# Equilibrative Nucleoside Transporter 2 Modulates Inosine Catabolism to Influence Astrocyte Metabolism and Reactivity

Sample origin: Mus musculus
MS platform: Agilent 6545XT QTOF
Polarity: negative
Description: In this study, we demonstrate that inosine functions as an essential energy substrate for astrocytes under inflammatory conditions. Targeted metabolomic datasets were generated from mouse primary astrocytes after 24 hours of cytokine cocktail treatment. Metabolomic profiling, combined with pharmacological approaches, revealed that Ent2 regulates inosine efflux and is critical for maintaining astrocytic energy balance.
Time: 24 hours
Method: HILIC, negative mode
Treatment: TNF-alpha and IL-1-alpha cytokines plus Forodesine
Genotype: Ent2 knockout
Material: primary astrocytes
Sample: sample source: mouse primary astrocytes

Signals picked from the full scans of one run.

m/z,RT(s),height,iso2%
59.0,351,5.9e2,-
592.1,353,1.2e3,-
506.0,354,7.3e4,1
528.0,354,1.2e3,-
426.0,354,9.5e2,-
588.0,354,5.9e2,-
543.9,355,1.3e3,-
579.0,356,3.8e3,-
97.0,356,3.2e3,-
402.0,356,4.3e2,-
320.1,358,1.2e4,-
128.0,358,5.3e2,-
196.1,358,4.5e2,-
302.1,358,8.7e3,-
240.1,358,3.2e3,-
110.0,358,2.3e3,-
216.1,358,1.2e3,-
85.0,359,4.6e3,-
442.0,364,1.3e3,-
165.0,364,4.1e2,-
259.0,365,6.2e2,-
436.1,365,1.0e3,-
173.0,366,9.9e2,-
141.0,366,4.4e2,-
154.9,367,1.0e3,-
59.0,368,5.0e2,-
194.9,369,7.3e2,-
435.1,369,6.6e2,-
176.9,369,4.7e2,-
234.9,370,4.4e2,-
294.0,370,3.9e2,-
483.0,370,1.3e4,-
174.9,370,9.1e2,-
504.9,370,7.7e2,-
520.9,370,6.4e2,-
403.0,370,4.7e2,-
452.1,371,5.8e2,-
403.6,373,9.8e2,-
611.1,374,5.4e4,6
305.1,374,3.0e3,-
272.1,374,1.4e3,-
306.1,374,1.2e3,-
633.1,374,9.9e2,-
305.6,374,8.1e2,-
304.1,374,6.7e2,-
667.1,374,6.2e2,-
649.1,375,1.0e3,-
128.0,375,5.2e2,-
85.0,378,2.3e3,-
79.0,380,5.8e3,-
482.0,382,2.1e3,-
145.1,383,8.9e2,-
62.0,384,4.0e2,-
535.1,384,8.4e2,-
79.0,389,5.6e3,-
295.0,389,9.1e2,-
435.1,389,5.4e2,-
522.0,389,2.4e3,-
79.0,397,3.4e3,-
216.1,398,4.3e2,-
121.0,400,2.2e3,-
176.9,400,7.5e2,-
159.1,404,3.8e2,-
62.0,406,6.9e2,-
85.0,412,9.0e2,-
85.0,414,8.5e2,-
77.0,416,1.1e3,-
85.0,417,8.9e2,-
165.0,418,7.2e2,-
85.0,419,8.0e2,-
234.0,422,6.7e2,-
194.9,425,1.2e3,-
85.0,425,8.5e2,-
85.0,428,8.1e2,-
175.0,443,4.5e2,-
435.1,448,5.3e2,-
116.9,450,6.2e2,-
156.9,450,4.1e2,-
79.0,451,1.6e3,-
85.0,454,7.0e2,-
85.0,459,5.4e2,-
176.9,462,8.1e2,-
79.0,464,1.4e3,-
197.0,464,1.2e3,-
79.0,468,1.4e3,-
85.0,472,6.7e2,-
85.0,476,7.9e2,-
79.0,477,1.3e3,-
85.0,479,6.7e2,-
234.0,481,7.2e2,-
194.9,482,1.4e3,-
85.0,483,6.6e2,-
79.0,484,1.2e3,-
234.0,490,6.1e2,-
272.9,491,4.2e2,-
79.0,493,1.1e3,-
197.0,493,1.3e3,-
234.0,493,6.0e2,-
85.0,495,6.5e2,-
234.0,496,5.6e2,-
234.0,498,6.0e2,-
252.0,499,3.9e2,-
79.0,499,1.1e3,-
265.1,501,4.2e2,-
85.0,503,6.4e2,-
234.0,503,5.4e2,-
295.0,507,4.7e2,-
234.0,510,5.1e2,-
259.6,511,7.0e2,-
85.0,513,6.1e2,-
79.0,516,1.0e3,-
97.0,517,4.0e2,-
85.0,517,5.7e2,-
79.0,518,8.1e2,-
197.0,520,1.4e3,-
683.3,520,1.3e3,-
154.9,520,5.1e3,-
79.0,520,9.5e2,-
234.0,521,5.0e2,-
79.0,524,9.7e2,-
173.0,524,6.4e3,-
79.0,526,9.7e2,-
234.0,526,5.7e2,-
174.0,527,6.4e2,-
156.9,527,4.5e2,-
79.0,531,7.9e2,-
79.0,533,8.4e2,-
175.0,543,5.2e2,-
66.0,543,4.1e2,-
234.0,550,6.0e2,-
197.0,552,1.3e3,-
79.0,552,1.1e3,-
79.0,557,9.6e2,-
97.0,558,4.7e2,-
463.1,561,4.0e2,-
234.0,564,5.8e2,-
120.0,565,4.0e2,-
79.0,568,9.6e2,-
119.0,570,2.7e3,-
79.0,570,9.8e2,-
234.0,570,5.9e2,-
272.9,572,4.0e2,-
234.0,575,6.1e2,-
79.0,576,1.0e3,-
79.0,578,1.0e3,-
120.0,578,4.3e2,-
234.0,580,5.7e2,-
79.0,584,9.7e2,-
292.9,584,6.9e2,-
79.0,587,8.4e2,-
234.0,590,5.7e2,-
120.0,590,4.4e2,-
79.0,591,9.5e2,-
85.0,594,4.7e2,-
234.0,595,5.9e2,-
79.0,596,8.9e2,-
120.0,600,3.8e2,-
120.0,603,5.0e2,-
489.4,607,4.2e2,-
79.0,611,8.4e2,-
234.0,612,5.6e2,-
234.0,616,6.1e2,-
478.1,618,4.2e2,-
234.0,621,5.8e2,-
95.0,623,2.3e3,-
79.0,623,7.7e2,-
120.0,625,4.8e2,-
66.0,626,4.0e2,-
78.0,627,8.1e2,-
197.0,628,1.2e3,-
463.1,628,4.2e2,-
120.0,630,4.9e2,-
79.0,630,9.6e2,-
233.0,631,3.8e2,-
156.9,632,4.3e2,-
79.0,635,8.0e2,-
85.0,635,4.8e2,-
120.0,635,4.3e2,-
463.1,637,4.2e2,-
79.0,640,8.0e2,-
232.9,640,1.6e3,-
234.0,640,6.4e2,-
197.0,643,1.2e3,-
136.9,644,1.6e3,-
79.0,644,7.1e2,-
463.0,644,4.2e2,-
120.0,644,4.0e2,-
234.0,647,6.3e2,-
197.0,648,1.3e3,-
120.0,648,4.1e2,-
463.1,649,5.2e2,-
79.0,652,7.7e2,-
120.0,652,5.3e2,-
295.0,652,4.1e2,-
77.0,653,1.1e4,-
301.0,655,3.8e2,-
79.0,661,7.4e2,-
120.0,665,4.5e2,-
120.0,669,3.9e2,-
234.0,671,6.9e2,-
197.0,674,1.1e3,-
120.0,674,5.2e2,-
463.1,676,5.1e2,-
199.0,677,5.5e2,-
272.9,677,4.3e2,-
155.9,678,5.5e2,-
79.0,679,7.8e2,-
120.0,679,5.5e2,-
257.0,680,4.8e2,-
79.0,681,9.3e2,-
281.1,681,4.0e2,-
258.9,682,8.2e2,-
463.0,682,4.7e2,-
234.0,682,7.6e2,-
426.6,682,4.3e2,-
338.9,682,4.0e2,-
435.1,683,3.5e3,-
189.0,683,7.3e2,-
344.0,683,5.2e2,-
489.7,683,5.2e2,-
373.1,683,4.0e2,-
416.1,684,5.0e2,-
301.0,684,4.4e2,-
463.0,684,5.6e2,-
404.1,684,3.8e2,-
436.1,685,8.2e2,-
396.9,686,5.3e2,-
337.9,686,4.6e2,-
463.0,687,5.6e2,-
484.1,687,7.3e2,-
360.9,687,4.5e2,-
163.1,688,4.0e2,-
463.4,688,5.2e2,-
79.0,688,4.5e2,-
164.0,689,1.8e3,-
336.9,689,1.6e3,-
265.1,689,5.5e2,-
426.1,690,6.7e2,-
120.0,692,6.4e2,-
467.1,692,5.2e2,-
483.7,692,1.1e3,-
197.0,692,9.2e2,-
78.9,692,4.5e2,-
335.9,692,4.3e2,-
251.0,693,4.5e2,-
463.1,694,7.7e2,-
303.5,694,5.9e2,-
617.1,694,4.5e2,-
469.1,695,5.7e2,-
622.8,695,5.0e2,-
347.1,695,4.7e2,-
260.1,695,5.7e2,-
208.0,696,6.2e2,-
259.6,696,1.4e3,-
417.1,696,7.3e2,-
489.1,696,4.5e2,-
516.6,696,4.5e2,-
467.1,696,3.9e2,-
469.4,697,4.5e2,-
477.4,698,4.5e2,-
434.1,698,4.3e2,-
608.1,700,4.0e2,-
483.4,702,9.9e2,-
477.7,703,9.9e2,-
463.1,703,6.0e2,-
478.4,704,5.0e2,-
252.0,705,9.9e2,-
489.4,705,6.2e2,-
467.1,707,4.1e2,-
468.7,708,4.8e2,-
463.0,709,6.5e2,-
372.1,710,3.8e2,-
146.0,713,1.4e4,-
462.6,714,3.9e2,-
463.1,715,6.4e2,-
147.0,716,1.3e3,-
478.1,718,7.4e2,-
463.1,722,5.3e2,-
463.4,724,4.0e2,-
467.0,724,3.9e2,-
517.1,730,4.0e2,-
83.0,732,1.3e3,-
463.0,733,5.5e2,-
85.0,734,5.4e2,-
98.9,734,2.2e4,-
100.9,735,5.7e3,-
469.1,739,4.0e2,-
463.1,749,4.3e2,-
190.0,766,6.1e3,-
66.0,771,1.0e3,-
234.0,783,1.8e3,-
231.0,821,3.9e2,-
73.0,841,5.2e2,-
131.0,853,4.2e2,-
197.0,853,3.8e2,-
157.0,871,3.8e2,-
157.0,889,3.8e2,-
69.0,904,4.8e2,-
69.0,942,4.3e2,-
